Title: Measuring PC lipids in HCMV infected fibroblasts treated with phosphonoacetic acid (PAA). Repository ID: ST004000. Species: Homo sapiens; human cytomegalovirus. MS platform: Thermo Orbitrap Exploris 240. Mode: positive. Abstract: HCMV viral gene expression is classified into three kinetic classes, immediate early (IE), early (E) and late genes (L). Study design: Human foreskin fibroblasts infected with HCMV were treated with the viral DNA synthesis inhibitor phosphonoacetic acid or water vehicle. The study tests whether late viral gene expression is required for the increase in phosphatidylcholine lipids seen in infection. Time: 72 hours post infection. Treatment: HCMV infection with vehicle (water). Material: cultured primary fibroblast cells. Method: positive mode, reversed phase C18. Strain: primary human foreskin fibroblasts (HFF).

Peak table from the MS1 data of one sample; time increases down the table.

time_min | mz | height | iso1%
6.69 | 834.2396 | 2.1e5 | -
6.69 | 696.6611 | 1.9e5 | -
6.69 | 1039.6440 | 1.6e5 | -
6.69 | 282.2791 | 1.6e5 | -
6.69 | 724.6927 | 1.5e5 | -
6.70 | 1043.5029 | 4.1e5 | -
6.70 | 226.2530 | 3.9e5 | -
6.70 | 749.5325 | 3.3e5 | -
6.70 | 581.5729 | 2.5e5 | -
6.72 | 928.5907 | 8.8e5 | 48
6.72 | 762.5037 | 4.1e5 | -
6.72 | 715.5750 | 3.9e5 | -
6.72 | 256.0460 | 2.4e5 | -
6.72 | 950.6687 | 2.3e5 | -
6.72 | 636.5921 | 1.7e5 | -
6.72 | 834.5263 | 1.5e5 | -
6.73 | 760.5851 | 3.0e5 | -
6.75 | 716.5224 | 6.6e5 | 59
6.75 | 988.6859 | 6.2e5 | 54
6.75 | 1074.6909 | 5.2e5 | -
6.75 | 888.4946 | 4.8e5 | -
6.75 | 925.5189 | 4.6e5 | -
6.75 | 946.6374 | 4.0e5 | -
6.75 | 751.5641 | 2.8e5 | -
6.75 | 974.6693 | 2.8e5 | -
6.75 | 310.2311 | 2.5e5 | -
6.77 | 738.5055 | 8.6e5 | -
6.77 | 744.6088 | 4.8e5 | -
6.77 | 688.4302 | 4.1e5 | -
6.77 | 794.5909 | 4.1e5 | -
6.77 | 587.3088 | 3.6e5 | -
6.78 | 520.5089 | 6.1e5 | -
6.78 | 1052.7095 | 5.1e5 | -
6.78 | 832.2412 | 4.9e5 | -
6.78 | 538.5196 | 4.1e5 | -
6.78 | 774.5742 | 4.1e5 | -
6.78 | 736.5847 | 2.5e5 | -
6.78 | 739.0398 | 2.2e5 | -
6.80 | 1428.1304 | 8.5e5 | 91
6.80 | 1433.1084 | 6.0e5 | -
6.80 | 792.5756 | 6.0e5 | 72
6.80 | 787.5275 | 4.4e5 | -
6.80 | 855.5154 | 3.9e5 | -
6.80 | 530.4415 | 3.0e5 | -
6.81 | 794.5467 | 6.6e5 | -
6.81 | 776.5803 | 5.1e5 | -
6.81 | 739.5090 | 4.0e5 | -
6.81 | 786.5264 | 3.1e5 | -
6.81 | 447.3466 | 2.9e5 | -
6.83 | 793.5437 | 7.8e5 | -
6.83 | 664.5269 | 4.5e5 | -
6.85 | 930.6062 | 6.8e5 | 55
6.85 | 785.5134 | 5.7e5 | -
6.85 | 664.4905 | 5.6e5 | -
6.85 | 877.5043 | 4.4e5 | -
6.85 | 997.5066 | 3.6e5 | -
6.85 | 863.6486 | 3.5e5 | -
6.85 | 768.4936 | 2.7e5 | -
6.86 | 806.4918 | 3.6e5 | 72
6.86 | 734.4961 | 2.1e5 | -
6.86 | 394.2935 | 1.8e5 | -
6.88 | 802.5353 | 4.6e5 | -
6.88 | 889.4991 | 2.8e5 | -
6.88 | 934.5480 | 1.3e5 | -
6.89 | 611.6079 | 6.7e5 | -
6.89 | 532.4694 | 5.7e5 | -
6.89 | 698.2550 | 2.5e5 | -
6.89 | 727.0377 | 2.2e5 | -
6.89 | 835.5277 | 1.5e5 | -
6.91 | 491.4570 | 3.3e5 | -
6.91 | 858.5258 | 3.3e5 | -
6.93 | 832.5087 | 3.4e5 | -
6.93 | 586.5041 | 2.6e5 | -
6.93 | 628.5507 | 2.0e5 | -
6.94 | 811.5320 | 5.0e5 | -
6.94 | 819.5871 | 4.1e5 | -
6.94 | 889.6633 | 2.8e5 | -
6.94 | 767.5993 | 2.7e5 | -
6.94 | 747.5645 | 2.1e5 | -
6.96 | 744.4944 | 8.1e5 | 36
6.96 | 714.5072 | 6.5e5 | -
6.96 | 813.4985 | 3.3e5 | -
6.96 | 219.1743 | 2.9e5 | -
6.97 | 834.5254 | 5.4e5 | -
6.97 | 830.5689 | 4.9e5 | -
6.97 | 890.6597 | 4.4e5 | -
6.97 | 903.6802 | 4.1e5 | -
6.97 | 791.6270 | 3.0e5 | -
6.97 | 914.5102 | 2.7e5 | -
6.97 | 875.6486 | 2.2e5 | -
6.99 | 751.5699 | 4.0e5 | -
6.99 | 767.5387 | 3.6e5 | -
6.99 | 668.6180 | 2.9e5 | -
6.99 | 368.3887 | 2.7e5 | -
7.00 | 1194.8160 | 8.4e5 | 89
7.02 | 933.5438 | 7.9e5 | -
7.02 | 765.5779 | 5.0e5 | -
7.07 | 744.0470 | 8.2e5 | -
7.07 | 691.5468 | 8.1e5 | -
7.07 | 285.2983 | 7.1e5 | -
